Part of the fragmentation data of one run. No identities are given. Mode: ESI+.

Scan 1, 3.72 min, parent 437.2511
| MZ | I |
| :--- | :--- |
| 136.0726 | 90 |
| 156.0775 | 66 |
| 157.0138 | 100 |
| 183.0733 | 94 |
| 223.1266 | 76 |
| 243.1243 | 74 |
| 280.0967 | 64 |
| 323.2069 | 64 |
| 324.2096 | 70 |
| 326.9210 | 68 |
| 355.8412 | 68 |
| 360.8485 | 72 |
| 361.7489 | 76 |
| 367.8121 | 76 |
| 370.8644 | 82 |
| 377.1887 | 66 |
| 378.8527 | 90 |
| 380.8660 | 68 |
| 384.9710 | 72 |
| 404.1721 | 68 |
| 419.1983 | 64 |
| 435.1961 | 90 |

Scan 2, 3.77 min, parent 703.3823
| MZ | I |
| :--- | :--- |
| 195.1007 | 11 |
| 213.1252 | 42 |
| 214.1281 | 12 |
| 302.0636 | 12 |
| 310.1774 | 100 |
| 311.1821 | 31 |
| 311.2158 | 11 |
| 312.1856 | 16 |
| 410.2415 | 16 |
| 456.7408 | 13 |
| 554.6830 | 14 |
| 567.4923 | 16 |
| 587.2529 | 15 |
| 594.7818 | 12 |
| 597.3037 | 15 |
| 598.2964 | 18 |
| 610.7851 | 14 |
| 616.2573 | 23 |
| 617.2805 | 13 |
| 660.2690 | 16 |
| 671.7077 | 12 |
| 699.7835 | 14 |

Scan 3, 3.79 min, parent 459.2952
| MZ | I |
| :--- | :--- |
| 130.0851 | 28 |
| 133.0867 | 100 |
| 136.0705 | 40 |
| 169.0451 | 32 |
| 169.0891 | 52 |
| 183.0493 | 38 |
| 185.0880 | 27 |
| 201.1292 | 33 |
| 229.1518 | 42 |
| 246.9756 | 29 |
| 262.8853 | 28 |
| 268.9088 | 34 |
| 277.1137 | 29 |
| 332.1677 | 34 |
| 337.8616 | 48 |
| 344.7892 | 40 |
| 354.8700 | 39 |
| 357.0216 | 52 |
| 361.1969 | 33 |
| 364.8640 | 36 |
| 375.4209 | 35 |
| 457.2001 | 49 |

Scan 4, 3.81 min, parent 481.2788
| MZ | I |
| :--- | :--- |
| 83.9036 | 70 |
| 95.0824 | 100 |
| 110.0596 | 61 |
| 172.1020 | 81 |
| 195.0784 | 77 |
| 198.0278 | 61 |
| 213.1185 | 74 |
| 273.0731 | 70 |
| 274.7861 | 72 |
| 306.1417 | 75 |
| 316.0728 | 61 |
| 331.2179 | 91 |
| 341.2468 | 65 |
| 347.2216 | 65 |
| 354.9187 | 63 |
| 362.8821 | 63 |
| 368.8859 | 84 |
| 370.1830 | 68 |
| 372.8031 | 67 |
| 396.4036 | 67 |
| 426.0195 | 68 |
| 479.2841 | 68 |

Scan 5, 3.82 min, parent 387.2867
| MZ | I |
| :--- | :--- |
| 149.0933 | 26 |
| 177.0432 | 30 |
| 178.1187 | 39 |
| 202.1070 | 32 |
| 203.1270 | 28 |
| 205.1295 | 100 |
| 206.1404 | 50 |
| 208.9377 | 26 |
| 231.0539 | 28 |
| 234.8969 | 28 |
| 246.8911 | 37 |
| 254.8858 | 26 |
| 257.9902 | 44 |
| 269.1308 | 33 |
| 290.9087 | 26 |
| 311.1770 | 42 |
| 323.8589 | 42 |
| 338.9344 | 27 |
| 340.8535 | 33 |
| 345.1182 | 32 |
| 357.8758 | 26 |
| 370.2749 | 30 |

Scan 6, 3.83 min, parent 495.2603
| MZ | I |
| :--- | :--- |
| 200.1059 | 79 |
| 205.1332 | 75 |
| 239.0792 | 77 |
| 307.1699 | 70 |
| 311.2542 | 81 |
| 318.8815 | 79 |
| 318.9597 | 70 |
| 324.1563 | 74 |
| 342.8480 | 77 |
| 348.2980 | 81 |
| 393.8517 | 98 |
| 398.8564 | 74 |
| 399.0869 | 89 |
| 409.1455 | 87 |
| 412.8416 | 91 |
| 413.0074 | 85 |
| 420.3325 | 75 |
| 427.0595 | 85 |
| 463.1733 | 74 |
| 467.1311 | 87 |
| 468.7413 | 100 |
| 474.8066 | 72 |

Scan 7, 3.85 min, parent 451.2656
| MZ | I |
| :--- | :--- |
| 176.0701 | 38 |
| 234.0954 | 37 |
| 248.1009 | 61 |
| 263.1224 | 71 |
| 268.1295 | 71 |
| 277.1445 | 60 |
| 282.0727 | 35 |
| 290.1219 | 34 |
| 298.3496 | 44 |
| 321.1180 | 100 |
| 322.1281 | 54 |
| 330.4000 | 44 |
| 343.1063 | 36 |
| 345.1185 | 40 |
| 349.1866 | 40 |
| 352.1571 | 39 |
| 364.1498 | 39 |
| 366.8477 | 36 |
| 367.7823 | 48 |
| 372.1477 | 41 |
| 380.1640 | 37 |
| 449.1950 | 60 |

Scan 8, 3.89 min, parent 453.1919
| MZ | I |
| :--- | :--- |
| 85.0725 | 9 |
| 172.1252 | 9 |
| 248.1078 | 15 |
| 249.0983 | 9 |
| 263.1195 | 39 |
| 265.1312 | 22 |
| 277.1303 | 29 |
| 292.1428 | 8 |
| 293.1497 | 7 |
| 321.1220 | 100 |
| 322.1243 | 20 |
| 338.1459 | 14 |
| 338.1758 | 8 |
| 362.1426 | 11 |
| 363.1318 | 11 |
| 364.6696 | 9 |
| 379.1767 | 9 |
| 389.1626 | 11 |
| 391.2170 | 8 |
| 408.1573 | 14 |
| 450.2254 | 7 |
| 451.2504 | 20 |

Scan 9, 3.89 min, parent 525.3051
| MZ | I |
| :--- | :--- |
| 110.0698 | 81 |
| 167.1250 | 61 |
| 251.1149 | 61 |
| 260.1072 | 76 |
| 264.1255 | 66 |
| 271.0734 | 58 |
| 275.1256 | 63 |
| 300.9778 | 56 |
| 310.1732 | 68 |
| 321.1198 | 100 |
| 323.2176 | 66 |
| 338.0843 | 58 |
| 342.2102 | 74 |
| 366.0582 | 55 |
| 392.7933 | 55 |
| 397.3824 | 63 |
| 413.2697 | 58 |
| 424.1517 | 69 |
| 430.1451 | 55 |
| 433.2011 | 74 |
| 458.2767 | 84 |
| 471.8527 | 60 |

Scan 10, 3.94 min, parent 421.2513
| MZ | I |
| :--- | :--- |
| 175.1203 | 40 |
| 205.0061 | 33 |
| 222.0002 | 100 |
| 224.0106 | 38 |
| 238.1044 | 35 |
| 249.1194 | 32 |
| 250.9170 | 37 |
| 263.1013 | 49 |
| 280.9969 | 35 |
| 282.9453 | 35 |
| 296.8418 | 32 |
| 309.1646 | 36 |
| 314.9836 | 35 |
| 327.9007 | 35 |
| 331.1705 | 29 |
| 339.8361 | 32 |
| 367.8580 | 40 |
| 368.8780 | 42 |
| 374.8346 | 40 |
| 381.8340 | 43 |
| 419.1781 | 35 |
| 419.2392 | 36 |

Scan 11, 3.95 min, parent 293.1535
| MZ | I |
| :--- | :--- |
| 126.0533 | 78 |
| 134.9097 | 59 |
| 139.9729 | 67 |
| 160.1342 | 67 |
| 162.9624 | 79 |
| 181.0833 | 78 |
| 195.0671 | 62 |
| 203.8735 | 66 |
| 206.1419 | 100 |
| 211.1529 | 76 |
| 213.9152 | 79 |
| 225.8913 | 84 |
| 226.8975 | 57 |
| 235.8983 | 67 |
| 242.1261 | 88 |
| 249.1163 | 79 |
| 259.1165 | 62 |
| 260.2133 | 78 |
| 267.9270 | 78 |
| 268.0541 | 72 |
| 271.1260 | 71 |
| 272.9348 | 59 |

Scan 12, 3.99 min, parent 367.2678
| MZ | I |
| :--- | :--- |
| 112.9895 | 20 |
| 117.8647 | 18 |
| 156.1350 | 20 |
| 173.9004 | 19 |
| 178.1209 | 47 |
| 185.1112 | 100 |
| 185.1489 | 23 |
| 186.1183 | 22 |
| 194.9032 | 20 |
| 196.1667 | 26 |
| 205.1312 | 39 |
| 207.1147 | 26 |
| 229.0794 | 23 |
| 231.9926 | 19 |
| 239.8860 | 18 |
| 264.1193 | 22 |
| 280.0969 | 24 |
| 288.8989 | 30 |
| 321.3813 | 33 |
| 323.8587 | 26 |
| 324.2314 | 25 |
| 339.3960 | 25 |

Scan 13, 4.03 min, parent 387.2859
| MZ | I |
| :--- | :--- |
| 149.9036 | 5 |
| 166.9939 | 4 |
| 178.1205 | 34 |
| 179.1189 | 7 |
| 205.0917 | 4 |
| 205.1302 | 100 |
| 206.1322 | 24 |
| 207.1367 | 4 |
| 208.0036 | 4 |
| 223.1427 | 5 |
| 224.1477 | 5 |
| 252.1065 | 5 |
| 263.0658 | 5 |
| 282.8651 | 4 |
| 312.8960 | 5 |
| 339.2567 | 4 |
| 366.1727 | 4 |

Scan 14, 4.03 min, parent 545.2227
| MZ | I |
| :--- | :--- |
| 143.1151 | 15 |
| 152.0692 | 34 |
| 221.9718 | 17 |
| 263.1078 | 16 |
| 265.1379 | 14 |
| 292.1452 | 29 |
| 301.0920 | 14 |
| 321.1238 | 100 |
| 322.1259 | 19 |
| 325.1781 | 16 |
| 337.1008 | 15 |
| 338.1449 | 55 |
| 367.3658 | 19 |
| 378.1366 | 21 |
| 378.8529 | 14 |
| 424.4760 | 18 |
| 450.8341 | 14 |
| 463.7857 | 14 |
| 472.2206 | 15 |
| 482.1942 | 14 |
| 500.1807 | 47 |
| 501.1964 | 17 |

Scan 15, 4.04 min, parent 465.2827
| MZ | I |
| :--- | :--- |
| 129.1017 | 77 |
| 137.1312 | 100 |
| 161.0726 | 77 |
| 164.0824 | 100 |
| 169.0062 | 75 |
| 185.1150 | 79 |
| 185.1339 | 77 |
| 243.1710 | 67 |
| 255.1717 | 75 |
| 317.8372 | 79 |
| 319.2452 | 83 |
| 321.2492 | 69 |
| 336.8670 | 92 |
| 337.2489 | 69 |
| 338.8059 | 100 |
| 361.2118 | 92 |
| 381.1964 | 77 |
| 386.8480 | 87 |
| 391.2607 | 71 |
| 411.8874 | 67 |
| 412.2872 | 75 |
| 423.2426 | 79 |

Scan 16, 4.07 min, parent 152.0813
| MZ | I |
| :--- | :--- |
| 97.9980 | 25 |
| 106.0623 | 25 |
| 116.9271 | 100 |
| 121.0842 | 26 |
| 134.9397 | 39 |

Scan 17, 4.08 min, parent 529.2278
| MZ | I |
| :--- | :--- |
| 136.0739 | 29 |
| 155.0099 | 8 |
| 260.1043 | 7 |
| 264.1091 | 7 |
| 265.1257 | 12 |
| 266.9046 | 7 |
| 277.1323 | 12 |
| 292.1426 | 11 |
| 321.1230 | 100 |
| 322.1287 | 34 |
| 323.1303 | 11 |
| 338.1476 | 18 |
| 339.1524 | 10 |
| 349.1224 | 9 |
| 349.8552 | 7 |
| 360.0621 | 7 |
| 370.6685 | 7 |
| 466.1938 | 12 |
| 467.1729 | 13 |
| 484.1895 | 20 |
| 484.2325 | 9 |
| 501.2127 | 12 |

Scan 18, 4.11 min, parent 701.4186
| MZ | I |
| :--- | :--- |
| 133.0849 | 70 |
| 179.1173 | 41 |
| 345.0291 | 33 |
| 451.8149 | 42 |
| 486.8338 | 100 |
| 520.6407 | 38 |
| 522.1633 | 30 |
| 529.2183 | 51 |
| 543.0342 | 32 |
| 548.8101 | 41 |
| 559.6102 | 51 |
| 605.2088 | 32 |
| 607.0807 | 25 |
| 623.6450 | 25 |
| 634.2269 | 36 |
| 651.6021 | 46 |
| 661.9976 | 45 |
| 665.1045 | 54 |
| 694.0707 | 28 |
| 698.9400 | 33 |
| 699.2821 | 42 |
| 699.4294 | 46 |

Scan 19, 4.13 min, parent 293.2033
| MZ | I |
| :--- | :--- |
| 49.0207 | 14 |
| 153.0602 | 13 |
| 163.1660 | 17 |
| 171.0019 | 14 |
| 175.1152 | 16 |
| 182.9982 | 14 |
| 184.1196 | 14 |
| 189.0571 | 16 |
| 194.0832 | 43 |
| 195.0914 | 21 |
| 202.1275 | 27 |
| 211.1343 | 28 |
| 212.0946 | 100 |
| 213.0968 | 25 |
| 216.0883 | 18 |
| 220.1330 | 16 |
| 230.1059 | 47 |
| 239.1065 | 27 |
| 248.1108 | 36 |
| 257.1148 | 24 |
| 278.9091 | 14 |
| 283.1683 | 17 |

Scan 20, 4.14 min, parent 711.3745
| MZ | I |
| :--- | :--- |
| 133.0805 | 5 |
| 251.1311 | 5 |
| 263.2823 | 6 |
| 291.8192 | 6 |
| 321.1255 | 31 |
| 322.1257 | 11 |
| 338.1500 | 100 |
| 339.1533 | 38 |
| 415.8843 | 5 |
| 484.1894 | 13 |
| 485.1865 | 9 |
| 494.7670 | 5 |
| 495.1600 | 11 |
| 501.2117 | 42 |
| 502.2124 | 11 |
| 512.1780 | 11 |
| 513.1848 | 13 |
| 529.2077 | 85 |
| 530.2107 | 40 |
| 531.2188 | 15 |
| 532.2239 | 6 |
| 599.9233 | 5 |

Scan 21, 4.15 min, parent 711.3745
| MZ | I |
| :--- | :--- |
| 289.1256 | 10 |
| 320.1407 | 8 |
| 321.1242 | 24 |
| 338.1517 | 55 |
| 339.1487 | 23 |
| 340.1517 | 13 |
| 378.1327 | 9 |
| 466.1610 | 12 |
| 466.1864 | 9 |
| 484.1922 | 22 |
| 501.2083 | 16 |
| 501.2433 | 16 |
| 502.2168 | 19 |
| 503.2134 | 8 |
| 512.1713 | 13 |
| 513.1844 | 15 |
| 529.2075 | 100 |
| 530.2120 | 25 |
| 531.2084 | 15 |
| 541.4819 | 10 |
| 547.9807 | 9 |
| 574.2014 | 10 |

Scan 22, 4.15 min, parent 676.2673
| MZ | I |
| :--- | :--- |
| 208.1414 | 23 |
| 236.1184 | 26 |
| 277.0373 | 26 |
| 310.1348 | 38 |
| 321.0816 | 24 |
| 338.1491 | 45 |
| 377.1232 | 34 |
| 454.8451 | 28 |
| 486.1899 | 30 |
| 501.2186 | 30 |
| 513.1768 | 91 |
| 513.2151 | 26 |
| 529.2017 | 86 |
| 534.1429 | 25 |
| 539.1870 | 47 |
| 557.2003 | 59 |
| 558.1987 | 27 |
| 595.2108 | 32 |
| 612.2441 | 100 |
| 613.2479 | 69 |
| 648.2478 | 56 |
| 659.2015 | 47 |

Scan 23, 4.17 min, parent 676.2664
| MZ | I |
| :--- | :--- |
| 212.1256 | 27 |
| 293.2042 | 27 |
| 338.1457 | 30 |
| 394.1572 | 31 |
| 422.1948 | 27 |
| 498.1853 | 27 |
| 513.1898 | 45 |
| 514.1860 | 27 |
| 516.1995 | 28 |
| 522.1556 | 36 |
| 529.2046 | 36 |
| 530.2076 | 54 |
| 539.1924 | 30 |
| 557.2055 | 100 |
| 558.2043 | 36 |
| 584.2670 | 31 |
| 612.2402 | 46 |
| 613.2349 | 44 |
| 648.2306 | 27 |
| 648.2488 | 27 |
| 648.2592 | 34 |
| 649.2440 | 27 |

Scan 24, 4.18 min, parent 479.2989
| MZ | I |
| :--- | :--- |
| 155.0596 | 68 |
| 209.1417 | 86 |
| 274.1064 | 65 |
| 277.0868 | 65 |
| 282.8615 | 91 |
| 292.3664 | 82 |
| 295.1808 | 75 |
| 313.1915 | 65 |
| 313.9070 | 68 |
| 314.8315 | 93 |
| 319.6706 | 100 |
| 321.1705 | 91 |
| 331.3478 | 88 |
| 352.3730 | 81 |
| 360.7841 | 81 |
| 375.1619 | 67 |
| 413.8647 | 70 |
| 424.7873 | 91 |
| 435.3163 | 75 |
| 468.4605 | 77 |
| 470.8242 | 75 |
| 476.0817 | 67 |

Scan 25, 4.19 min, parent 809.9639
| MZ | I |
| :--- | :--- |
| 135.0506 | 62 |
| 205.1314 | 35 |
| 496.5385 | 38 |
| 522.3270 | 100 |
| 522.3693 | 35 |
| 523.3246 | 58 |
| 523.3521 | 37 |
| 524.3302 | 35 |
| 598.2903 | 32 |
| 622.7952 | 27 |
| 656.7332 | 32 |
| 665.9207 | 51 |
| 671.8093 | 42 |
| 694.6578 | 35 |
| 697.8983 | 33 |
| 720.0071 | 31 |
| 725.4595 | 38 |
| 743.8877 | 28 |
| 746.3425 | 30 |
| 756.1520 | 26 |
| 807.2745 | 28 |
| 807.4385 | 33 |

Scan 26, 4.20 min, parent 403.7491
| MZ | I |
| :--- | :--- |
| 102.0608 | 78 |
| 144.0788 | 85 |
| 171.0383 | 73 |
| 172.0419 | 65 |
| 221.0772 | 80 |
| 221.1068 | 67 |
| 223.1001 | 65 |
| 239.1499 | 64 |
| 247.9054 | 69 |
| 262.1854 | 75 |
| 269.9084 | 76 |
| 275.8792 | 65 |
| 314.8320 | 67 |
| 314.8814 | 82 |
| 318.8459 | 75 |
| 329.8970 | 85 |
| 338.8977 | 85 |
| 344.9111 | 69 |
| 356.0089 | 76 |
| 357.9247 | 80 |
| 365.4230 | 100 |
| 389.2242 | 64 |

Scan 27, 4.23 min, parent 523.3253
| MZ | I |
| :--- | :--- |
| 171.1164 | 65 |
| 222.9456 | 96 |
| 247.1225 | 67 |
| 277.1137 | 67 |
| 295.1060 | 81 |
| 296.1223 | 85 |
| 311.2507 | 79 |
| 317.0892 | 69 |
| 318.8459 | 73 |
| 324.0308 | 69 |
| 334.2385 | 58 |
| 342.9254 | 58 |
| 361.1628 | 63 |
| 365.8226 | 100 |
| 384.9402 | 85 |
| 391.2845 | 75 |
| 393.8675 | 87 |
| 395.1404 | 87 |
| 413.2541 | 60 |
| 433.9601 | 98 |
| 436.2144 | 85 |
| 497.7907 | 63 |

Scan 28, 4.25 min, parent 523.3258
| MZ | I |
| :--- | :--- |
| 209.0870 | 55 |
| 217.0852 | 57 |
| 224.0611 | 84 |
| 259.8505 | 67 |
| 270.3333 | 53 |
| 287.0781 | 71 |
| 324.8441 | 93 |
| 385.9752 | 100 |
| 390.8445 | 53 |
| 393.0299 | 60 |
| 402.8605 | 64 |
| 406.2152 | 59 |
| 412.8045 | 55 |
| 413.3020 | 67 |
| 436.0226 | 59 |
| 446.8026 | 64 |
| 448.5039 | 62 |
| 463.2025 | 62 |
| 470.8242 | 59 |
| 484.8244 | 69 |
| 520.7631 | 57 |
| 521.2936 | 64 |

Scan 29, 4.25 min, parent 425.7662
| MZ | I |
| :--- | :--- |
| 129.1015 | 50 |
| 133.0872 | 98 |
| 144.0760 | 39 |
| 158.9048 | 49 |
| 166.0865 | 100 |
| 200.1393 | 51 |
| 201.1119 | 40 |
| 240.1170 | 38 |
| 261.1322 | 50 |
| 283.0757 | 37 |
| 295.1534 | 47 |
| 326.8993 | 57 |
| 328.8959 | 39 |
| 346.4019 | 47 |
| 352.6756 | 42 |
| 356.9157 | 35 |
| 370.4083 | 40 |
| 386.0182 | 42 |
| 394.7285 | 41 |
| 406.8533 | 48 |
| 407.1424 | 50 |
| 417.6795 | 46 |

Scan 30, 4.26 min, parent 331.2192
| MZ | I |
| :--- | :--- |
| 109.0989 | 59 |
| 117.0664 | 59 |
| 136.9307 | 51 |
| 140.9541 | 74 |
| 152.9453 | 79 |
| 161.1027 | 59 |
| 174.1103 | 100 |
| 222.1080 | 62 |
| 226.1424 | 63 |
| 231.9863 | 74 |
| 234.9605 | 66 |
| 249.8958 | 76 |
| 251.9167 | 60 |
| 256.0815 | 56 |
| 260.1136 | 53 |
| 278.1513 | 69 |
| 282.9016 | 81 |
| 290.9014 | 71 |
| 291.9003 | 100 |
| 295.2765 | 71 |
| 301.1021 | 60 |
| 329.1946 | 82 |

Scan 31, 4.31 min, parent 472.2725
| MZ | I |
| :--- | :--- |
| 124.0811 | 57 |
| 142.0883 | 49 |
| 144.0738 | 51 |
| 148.1008 | 51 |
| 164.9170 | 52 |
| 166.0898 | 68 |
| 177.1127 | 100 |
| 188.1084 | 51 |
| 196.1080 | 67 |
| 209.0986 | 66 |
| 293.1395 | 47 |
| 309.1925 | 60 |
| 379.4417 | 53 |
| 385.4046 | 49 |
| 385.4359 | 52 |
| 395.1320 | 50 |
| 396.8510 | 57 |
| 399.9736 | 58 |
| 419.0516 | 48 |
| 428.2196 | 51 |
| 445.9786 | 57 |
| 469.2493 | 55 |

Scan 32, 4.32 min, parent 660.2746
| MZ | I |
| :--- | :--- |
| 263.1173 | 32 |
| 292.1487 | 29 |
| 318.7638 | 30 |
| 338.1521 | 60 |
| 339.1428 | 39 |
| 376.1226 | 29 |
| 394.1364 | 34 |
| 397.8468 | 34 |
| 470.1897 | 42 |
| 480.1513 | 29 |
| 483.1956 | 30 |
| 484.1893 | 45 |
| 497.1798 | 35 |
| 501.2283 | 29 |
| 512.7550 | 29 |
| 529.2068 | 99 |
| 529.2457 | 30 |
| 530.2086 | 83 |
| 557.2010 | 100 |
| 558.1915 | 29 |
| 643.2330 | 31 |
| 644.2256 | 48 |

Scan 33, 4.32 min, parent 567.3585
| MZ | I |
| :--- | :--- |
| 125.0675 | 77 |
| 158.9626 | 75 |
| 186.0856 | 100 |
| 210.1619 | 87 |
| 257.0667 | 83 |
| 312.1674 | 100 |
| 320.1619 | 71 |
| 322.6776 | 75 |
| 341.2647 | 77 |
| 343.2051 | 79 |
| 360.1871 | 85 |
| 372.8718 | 85 |
| 415.1047 | 48 |
| 441.8229 | 83 |
| 460.2559 | 65 |
| 481.8185 | 85 |
| 487.2335 | 62 |
| 523.2007 | 92 |
| 549.1131 | 87 |
| 564.2716 | 79 |
| 564.3709 | 60 |
| 565.3183 | 83 |

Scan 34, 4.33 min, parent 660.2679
| MZ | I |
| :--- | :--- |
| 321.1223 | 40 |
| 321.1528 | 24 |
| 338.1460 | 32 |
| 339.1496 | 66 |
| 377.0999 | 24 |
| 380.8506 | 24 |
| 394.1487 | 44 |
| 424.1684 | 26 |
| 452.1620 | 41 |
| 465.2012 | 26 |
| 480.1581 | 26 |
| 485.1869 | 30 |
| 497.2221 | 27 |
| 512.1767 | 40 |
| 529.2104 | 47 |
| 530.2087 | 82 |
| 548.3813 | 26 |
| 557.2020 | 100 |
| 558.1966 | 59 |
| 604.4405 | 27 |
| 621.0385 | 27 |
| 657.3765 | 27 |

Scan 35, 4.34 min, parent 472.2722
| MZ | I |
| :--- | :--- |
| 102.0667 | 68 |
| 117.0923 | 48 |
| 122.0675 | 62 |
| 133.0850 | 100 |
| 142.0860 | 46 |
| 144.0719 | 53 |
| 147.1022 | 42 |
| 155.1005 | 71 |
| 166.0879 | 71 |
| 229.1004 | 54 |
| 293.1260 | 45 |
| 351.0742 | 72 |
| 365.1564 | 48 |
| 368.9735 | 49 |
| 395.1085 | 44 |
| 403.3803 | 51 |
| 406.1834 | 48 |
| 413.2641 | 47 |
| 419.0314 | 61 |
| 419.7896 | 48 |
| 446.8451 | 44 |
| 469.2400 | 62 |

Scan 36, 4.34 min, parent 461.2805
| MZ | I |
| :--- | :--- |
| 134.0902 | 69 |
| 140.1401 | 75 |
| 156.0775 | 81 |
| 186.0748 | 73 |
| 238.0153 | 81 |
| 277.1996 | 75 |
| 280.9969 | 68 |
| 287.0513 | 80 |
| 343.1721 | 88 |
| 345.3916 | 81 |
| 361.9686 | 100 |
| 379.1551 | 93 |
| 381.8534 | 76 |
| 385.0922 | 92 |
| 385.9012 | 100 |
| 400.9894 | 83 |
| 407.8739 | 100 |
| 409.2283 | 83 |
| 421.8392 | 85 |
| 423.1360 | 78 |
| 440.9450 | 78 |
| 441.6599 | 95 |

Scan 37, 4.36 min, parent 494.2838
| MZ | I |
| :--- | :--- |
| 110.0783 | 76 |
| 111.0724 | 82 |
| 166.0958 | 100 |
| 188.1029 | 81 |
| 210.1131 | 76 |
| 274.8586 | 68 |
| 322.0882 | 73 |
| 345.1698 | 66 |
| 372.7837 | 68 |
| 384.6902 | 89 |
| 408.0229 | 94 |
| 421.4225 | 61 |
| 434.1010 | 55 |
| 440.3811 | 63 |
| 470.8377 | 56 |
| 471.2222 | 73 |
| 472.7183 | 56 |
| 474.2557 | 56 |
| 491.2710 | 63 |
| 491.3680 | 58 |
| 492.2331 | 55 |
| 492.3921 | 92 |

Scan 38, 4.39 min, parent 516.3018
| MZ | I |
| :--- | :--- |
| 133.0864 | 100 |
| 166.0874 | 70 |
| 177.1147 | 56 |
| 190.1176 | 58 |
| 210.1113 | 67 |
| 213.1331 | 62 |
| 265.1232 | 64 |
| 270.9133 | 59 |
| 339.2350 | 74 |
| 348.3909 | 77 |
| 350.6831 | 77 |
| 353.1399 | 62 |
| 386.2027 | 58 |
| 394.2074 | 62 |
| 400.1772 | 53 |
| 407.1833 | 70 |
| 434.0971 | 53 |
| 455.4442 | 59 |
| 468.5002 | 56 |
| 472.8614 | 59 |
| 478.1564 | 60 |
| 493.1568 | 89 |

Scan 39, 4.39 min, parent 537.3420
| MZ | I |
| :--- | :--- |
| 152.9973 | 100 |
| 159.0909 | 74 |
| 175.1390 | 84 |
| 217.0826 | 80 |
| 266.8793 | 62 |
| 303.1784 | 84 |
| 332.1060 | 98 |
| 337.2400 | 58 |
| 370.6849 | 82 |
| 374.8543 | 64 |
| 384.9404 | 60 |
| 404.8292 | 68 |
| 404.8812 | 70 |
| 413.1531 | 88 |
| 414.7689 | 66 |
| 422.8786 | 74 |
| 432.9823 | 90 |
| 435.2216 | 76 |
| 473.7621 | 58 |
| 486.1585 | 100 |
| 499.1507 | 62 |
| 501.2785 | 94 |

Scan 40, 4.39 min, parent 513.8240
| MZ | I |
| :--- | :--- |
| 125.0744 | 60 |
| 133.0844 | 100 |
| 134.0535 | 64 |
| 134.0904 | 49 |
| 158.0883 | 53 |
| 177.1086 | 64 |
| 187.0482 | 64 |
| 188.1019 | 84 |
| 205.9821 | 59 |
| 210.1132 | 77 |
| 244.1685 | 51 |
| 297.1337 | 56 |
| 337.1413 | 59 |
| 409.2221 | 58 |
| 428.2244 | 49 |
| 435.2715 | 55 |
| 441.9910 | 56 |
| 452.0482 | 59 |
| 456.3239 | 58 |
| 465.0558 | 53 |
| 476.1608 | 59 |
| 479.9904 | 51 |

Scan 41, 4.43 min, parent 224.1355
| MZ | I |
| :--- | :--- |
| 93.0592 | 40 |
| 100.0479 | 30 |
| 101.9440 | 28 |
| 109.0636 | 36 |
| 111.0817 | 32 |
| 122.0916 | 32 |
| 123.1186 | 46 |
| 125.9370 | 51 |
| 136.0448 | 31 |
| 137.0285 | 29 |
| 138.9600 | 39 |
| 150.0912 | 100 |
| 156.9689 | 57 |
| 157.9454 | 39 |
| 174.9792 | 36 |
| 177.9710 | 37 |
| 180.0615 | 40 |
| 184.9782 | 62 |
| 185.0228 | 35 |
| 195.0910 | 60 |
| 212.9468 | 46 |
| 218.1245 | 30 |

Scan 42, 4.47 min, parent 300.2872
| MZ | I |
| :--- | :--- |
| 123.1177 | 21 |
| 125.0965 | 22 |
| 139.0701 | 23 |
| 140.1423 | 100 |
| 141.1449 | 34 |
| 150.0863 | 19 |
| 164.9707 | 21 |
| 165.0883 | 18 |
| 171.1229 | 19 |
| 172.1332 | 21 |
| 179.1040 | 22 |
| 203.1012 | 20 |
| 209.1457 | 28 |
| 221.8827 | 18 |
| 227.1887 | 18 |
| 239.1897 | 18 |
| 239.9507 | 22 |
| 256.8977 | 19 |
| 257.2424 | 19 |
| 261.1870 | 19 |
| 263.7318 | 32 |
| 264.2306 | 21 |

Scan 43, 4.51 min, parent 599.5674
| MZ | I |
| :--- | :--- |
| 107.0485 | 84 |
| 140.1443 | 93 |
| 277.1465 | 68 |
| 294.1490 | 57 |
| 356.0478 | 79 |
| 364.0428 | 64 |
| 375.8216 | 64 |
| 412.9623 | 61 |
| 417.3665 | 59 |
| 434.2665 | 64 |
| 440.9490 | 95 |
| 454.8321 | 71 |
| 460.4097 | 66 |
| 461.4053 | 61 |
| 464.4029 | 73 |
| 475.4958 | 75 |
| 487.8224 | 55 |
| 494.9699 | 100 |
| 497.9811 | 57 |
| 504.2520 | 66 |
| 557.0799 | 80 |
| 596.3290 | 59 |

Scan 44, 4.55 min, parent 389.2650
| MZ | I |
| :--- | :--- |
| 121.0253 | 48 |
| 149.0191 | 93 |
| 155.0623 | 45 |
| 185.1205 | 39 |
| 188.0512 | 38 |
| 205.1280 | 100 |
| 270.8444 | 52 |
| 277.1137 | 39 |
| 277.1866 | 45 |
| 280.2036 | 42 |
| 281.9487 | 48 |
| 282.8953 | 40 |
| 295.1162 | 42 |
| 302.1568 | 44 |
| 305.8596 | 44 |
| 314.8355 | 40 |
| 327.1805 | 40 |
| 335.1852 | 67 |
| 336.8306 | 39 |
| 346.8508 | 53 |
| 360.8678 | 46 |
| 361.8477 | 42 |

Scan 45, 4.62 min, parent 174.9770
| MZ | I |
| :--- | :--- |
| 90.8965 | 33 |
| 91.0541 | 28 |
| 103.9635 | 28 |
| 115.0551 | 31 |
| 116.9288 | 28 |
| 116.9845 | 50 |
| 117.9315 | 29 |
| 120.0548 | 36 |
| 120.9474 | 31 |
| 133.1101 | 41 |
| 133.9887 | 31 |
| 134.0049 | 37 |
| 138.9493 | 100 |
| 139.9563 | 39 |
| 140.9588 | 32 |
| 146.9645 | 29 |
| 150.9482 | 34 |
| 151.0925 | 31 |
| 156.9585 | 47 |
| 156.9674 | 40 |
| 157.9653 | 26 |
| 174.9746 | 70 |

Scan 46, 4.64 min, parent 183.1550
| MZ | I |
| :--- | :--- |
| 48.9969 | 24 |
| 97.9587 | 33 |
| 100.9298 | 30 |
| 101.9473 | 100 |
| 104.9604 | 33 |
| 106.9621 | 49 |
| 116.9696 | 40 |
| 118.9302 | 26 |
| 120.9597 | 41 |
| 124.9808 | 46 |
| 126.9698 | 54 |
| 136.9401 | 31 |
| 138.9556 | 40 |
| 142.9652 | 37 |
| 148.9474 | 35 |
| 156.9715 | 32 |
| 162.9015 | 29 |
| 174.9861 | 60 |

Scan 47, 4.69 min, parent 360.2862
| MZ | I |
| :--- | :--- |
| 97.0624 | 35 |
| 98.0670 | 36 |
| 105.0685 | 40 |
| 125.0920 | 44 |
| 142.0504 | 38 |
| 144.1084 | 44 |
| 147.9337 | 53 |
| 159.1032 | 46 |
| 163.1468 | 100 |
| 164.1562 | 34 |
| 172.9489 | 40 |
| 181.0832 | 33 |
| 194.0842 | 37 |
| 200.8948 | 41 |
| 228.9166 | 44 |
| 256.9456 | 41 |
| 263.1077 | 39 |
| 274.8947 | 40 |
| 283.1864 | 38 |
| 283.2132 | 48 |
| 284.2122 | 36 |
| 338.9047 | 46 |

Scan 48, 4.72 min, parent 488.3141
| MZ | I |
| :--- | :--- |
| 95.9323 | 56 |
| 133.0849 | 65 |
| 160.0335 | 59 |
| 188.0538 | 60 |
| 215.0053 | 55 |
| 221.1362 | 56 |
| 282.9185 | 54 |
| 313.9741 | 56 |
| 324.8802 | 70 |
| 332.8714 | 51 |
| 353.8579 | 51 |
| 370.8070 | 60 |
| 371.1789 | 55 |
| 395.2469 | 64 |
| 403.9001 | 65 |
| 410.2489 | 68 |
| 410.8417 | 65 |
| 412.8734 | 56 |
| 413.2651 | 61 |
| 431.2647 | 50 |
| 470.3000 | 100 |
| 476.7466 | 56 |

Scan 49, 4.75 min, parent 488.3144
| MZ | I |
| :--- | :--- |
| 109.0657 | 55 |
| 133.0850 | 42 |
| 140.1519 | 58 |
| 177.1119 | 43 |
| 190.1531 | 42 |
| 233.0730 | 46 |
| 270.9261 | 46 |
| 297.8886 | 45 |
| 368.8870 | 47 |
| 370.8224 | 43 |
| 383.7966 | 44 |
| 386.8323 | 46 |
| 387.1768 | 45 |
| 400.9974 | 49 |
| 411.2090 | 73 |
| 413.2642 | 100 |
| 417.0902 | 48 |
| 428.8551 | 80 |
| 431.2400 | 44 |
| 467.3114 | 51 |
| 471.2953 | 46 |
| 485.2580 | 49 |

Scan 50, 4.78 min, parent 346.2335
| MZ | I |
| :--- | :--- |
| 116.0701 | 23 |
| 120.0876 | 27 |
| 150.0863 | 26 |
| 157.0561 | 25 |
| 158.1151 | 34 |
| 170.1152 | 27 |
| 174.0760 | 54 |
| 175.0701 | 24 |
| 196.0745 | 22 |
| 209.9052 | 26 |
| 222.8828 | 22 |
| 226.1155 | 22 |
| 229.0298 | 24 |
| 230.1384 | 100 |
| 231.1431 | 45 |
| 242.9008 | 29 |
| 243.0776 | 22 |
| 262.9590 | 25 |
| 286.2001 | 45 |
| 287.2062 | 34 |
| 291.1561 | 26 |
| 307.9303 | 23 |

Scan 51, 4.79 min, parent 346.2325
| MZ | I |
| :--- | :--- |
| 53.0262 | 6 |
| 53.0378 | 8 |
| 102.0587 | 10 |
| 116.0707 | 12 |
| 127.8518 | 6 |
| 158.1134 | 16 |
| 161.1357 | 7 |
| 172.1319 | 17 |
| 173.1295 | 6 |
| 174.0734 | 29 |
| 179.9467 | 6 |
| 188.1302 | 6 |
| 202.8885 | 6 |
| 229.9748 | 6 |
| 230.1384 | 100 |
| 230.8510 | 6 |
| 231.1395 | 11 |
| 235.1254 | 7 |
| 257.0157 | 7 |
| 269.9310 | 9 |
| 286.2024 | 16 |
| 337.2944 | 8 |

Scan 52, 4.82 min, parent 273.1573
| MZ | I |
| :--- | :--- |
| 107.0805 | 78 |
| 113.9860 | 73 |
| 114.0264 | 100 |
| 121.1062 | 93 |
| 175.1493 | 76 |
| 176.0962 | 78 |
| 180.9414 | 75 |
| 194.9365 | 95 |
| 206.0648 | 95 |
| 206.1134 | 84 |
| 209.9111 | 75 |
| 212.1200 | 78 |
| 214.2414 | 84 |
| 234.9463 | 95 |
| 235.1561 | 84 |
| 236.1307 | 82 |
| 237.1288 | 87 |
| 241.1003 | 85 |
| 244.1247 | 96 |
| 253.1409 | 84 |
| 271.1890 | 75 |
| 271.3194 | 80 |

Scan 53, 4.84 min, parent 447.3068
| MZ | I |
| :--- | :--- |
| 121.1083 | 77 |
| 137.0937 | 64 |
| 175.0833 | 92 |
| 198.9753 | 83 |
| 211.1122 | 79 |
| 213.1530 | 89 |
| 229.1514 | 77 |
| 305.1877 | 60 |
| 305.8939 | 68 |
| 307.1239 | 85 |
| 309.2518 | 64 |
| 310.8043 | 60 |
| 337.2430 | 89 |
| 344.0572 | 89 |
| 346.9540 | 74 |
| 349.7996 | 70 |
| 365.8486 | 100 |
| 376.8291 | 66 |
| 378.0587 | 96 |
| 380.1824 | 81 |
| 381.8491 | 89 |
| 405.9785 | 68 |

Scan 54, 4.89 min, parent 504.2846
| MZ | I |
| :--- | :--- |
| 124.0855 | 69 |
| 141.1030 | 78 |
| 154.0821 | 87 |
| 163.0741 | 72 |
| 190.8810 | 70 |
| 222.9184 | 81 |
| 250.1742 | 87 |
| 315.8458 | 67 |
| 320.1795 | 67 |
| 321.1383 | 80 |
| 334.8531 | 67 |
| 336.1656 | 76 |
| 341.1616 | 76 |
| 346.8354 | 74 |
| 347.0726 | 100 |
| 366.9306 | 81 |
| 378.9532 | 69 |
| 392.2687 | 91 |
| 433.0270 | 76 |
| 448.5376 | 70 |
| 448.8032 | 78 |
| 487.2332 | 78 |

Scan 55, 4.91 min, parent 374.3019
| MZ | I |
| :--- | :--- |
| 55.0068 | 39 |
| 85.0267 | 55 |
| 95.0849 | 44 |
| 98.1064 | 46 |
| 111.0794 | 37 |
| 144.1038 | 44 |
| 150.0961 | 37 |
| 153.1596 | 38 |
| 171.0642 | 35 |
| 177.1585 | 100 |
| 191.0379 | 40 |
| 195.1713 | 40 |
| 237.0429 | 35 |
| 247.0097 | 36 |
| 285.8386 | 36 |
| 297.2076 | 35 |
| 301.0435 | 35 |
| 303.3617 | 37 |
| 313.8472 | 34 |
| 331.9170 | 36 |
| 341.0736 | 38 |
| 354.9033 | 51 |

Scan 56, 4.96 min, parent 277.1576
| MZ | I |
| :--- | :--- |
| 95.0861 | 45 |
| 109.0967 | 46 |
| 143.9718 | 32 |
| 148.0667 | 27 |
| 157.0161 | 40 |
| 167.0065 | 32 |
| 176.1012 | 26 |
| 198.9287 | 100 |
| 198.9611 | 40 |
| 201.1597 | 40 |
| 203.1860 | 36 |
| 216.0481 | 38 |
| 216.9061 | 25 |
| 216.9325 | 34 |
| 221.9298 | 30 |
| 223.0253 | 32 |
| 234.9532 | 35 |
| 235.1190 | 35 |
| 252.9600 | 27 |
| 261.1159 | 32 |
| 261.9270 | 29 |
| 274.1325 | 25 |

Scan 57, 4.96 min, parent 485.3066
| MZ | I |
| :--- | :--- |
| 131.0833 | 29 |
| 151.0900 | 31 |
| 187.0967 | 41 |
| 220.1573 | 29 |
| 259.0552 | 30 |
| 281.0231 | 39 |
| 323.0884 | 31 |
| 337.2557 | 61 |
| 350.8984 | 37 |
| 359.8997 | 30 |
| 372.0224 | 33 |
| 374.8687 | 40 |
| 382.6738 | 41 |
| 386.4481 | 34 |
| 412.2852 | 74 |
| 413.2809 | 96 |
| 413.9331 | 29 |
| 414.2976 | 52 |
| 430.0704 | 32 |
| 430.2957 | 100 |
| 446.8485 | 45 |
| 460.7081 | 29 |

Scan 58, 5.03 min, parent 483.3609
| MZ | I |
| :--- | :--- |
| 117.0903 | 39 |
| 185.1357 | 39 |
| 209.1287 | 56 |
| 211.1531 | 39 |
| 223.1121 | 42 |
| 235.1074 | 36 |
| 237.1667 | 40 |
| 281.2408 | 37 |
| 282.2330 | 48 |
| 320.2514 | 73 |
| 357.8834 | 38 |
| 370.2328 | 41 |
| 394.8241 | 39 |
| 397.8593 | 42 |
| 403.8846 | 38 |
| 412.2852 | 100 |
| 413.2892 | 71 |
| 415.2960 | 38 |
| 418.8445 | 42 |
| 437.5250 | 37 |
| 450.3571 | 39 |
| 483.3583 | 44 |

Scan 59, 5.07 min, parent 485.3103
| MZ | I |
| :--- | :--- |
| 142.1381 | 28 |
| 250.1855 | 28 |
| 261.1098 | 26 |
| 270.0618 | 26 |
| 275.1554 | 25 |
| 293.2213 | 31 |
| 305.1878 | 28 |
| 337.2552 | 77 |
| 388.8901 | 50 |
| 401.7350 | 25 |
| 406.9056 | 26 |
| 409.9345 | 25 |
| 412.2847 | 73 |
| 413.2860 | 59 |
| 421.0015 | 31 |
| 430.2979 | 100 |
| 449.3069 | 44 |
| 466.3179 | 26 |
| 469.9524 | 26 |
| 476.2730 | 25 |
| 482.9289 | 25 |
| 483.1870 | 25 |

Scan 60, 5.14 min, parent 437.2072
| MZ | I |
| :--- | :--- |
| 200.1929 | 60 |
| 201.1628 | 61 |
| 204.9234 | 74 |
| 221.1421 | 74 |
| 236.1642 | 67 |
| 238.8697 | 68 |
| 273.1255 | 88 |
| 279.1182 | 100 |
| 309.1716 | 81 |
| 316.3273 | 79 |
| 330.9930 | 58 |
| 331.0654 | 84 |
| 335.1375 | 70 |
| 346.1428 | 79 |
| 349.0855 | 67 |
| 362.0859 | 89 |
| 362.2450 | 77 |
| 376.8293 | 86 |
| 382.1956 | 60 |
| 385.1351 | 70 |
| 407.1827 | 63 |
| 423.2301 | 72 |

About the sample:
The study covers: Acropora, Porites
Mass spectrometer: maXis
Study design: Coral holobionts on remote reef islands were sampled along transects across the interface with competing algae or other corals. Samples A to E run from coral, through the interaction zone, into the competitor. The study tests how self versus non-self interactions change the coral metabolome.
Transect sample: D
Method: maXis qTOF positive mode
Setting: Vostok island
Material: coral or algae tissue disc
Extract: 70% methanol
Title: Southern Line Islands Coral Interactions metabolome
